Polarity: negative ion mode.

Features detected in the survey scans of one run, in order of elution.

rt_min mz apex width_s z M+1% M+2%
18.22 130.888 1.3e1 6 - - -
18.22 623.618 6.1e0 4 - - -
18.23 183.013 1.3e1 3 - - -
18.23 219.880 1.0e1 5 - - -
18.23 318.792 9.1e0 5 - - -
18.23 206.913 7.1e0 4 - - -
18.24 363.791 1.8e1 4 - - -
18.24 130.891 1.4e1 5 - - -
18.24 566.700 1.4e1 5 - - -
18.24 332.804 1.3e1 7 - - -
18.24 100.949 9.2e0 7 - - -
18.24 260.858 7.7e0 4 - - -
18.24 439.747 6.1e0 5 - - -
18.25 499.724 5.1e0 4 - - -
18.26 420.783 2.3e1 4 - - -
18.26 178.975 1.0e1 5 - - -
18.27 408.788 1.8e1 5 - - -
18.27 609.635 9.7e0 5 - - -
18.27 743.572 7.1e0 6 - - -
18.27 160.890 7.1e0 4 - - -
18.27 112.982 4.1e0 4 - - -
18.28 134.987 1.2e1 6 - - -
18.28 761.617 6.1e0 5 - - -
18.28 726.543 5.1e0 6 - - -
18.28 301.805 4.4e0 2 - - -
18.28 558.649 4.1e0 4 - - -
18.29 146.893 1.3e1 3 - - -
18.29 171.873 7.1e0 7 - - -
18.30 335.792 1.0e1 5 - - -
18.31 246.815 3.3e0 5 - - -
18.32 134.992 1.1e1 8 - - -
18.32 162.980 9.1e0 6 - - -
18.32 582.716 7.2e0 6 - - -
18.32 643.642 6.1e0 4 - - -
18.32 506.715 6.1e0 4 - - -
18.33 173.870 5.6e1 4 - - -
18.33 508.737 8.2e0 4 - - -
18.33 603.675 7.1e0 3 - - -
18.33 144.893 6.1e0 7 - - -
18.33 453.777 2.5e1 6 - - -
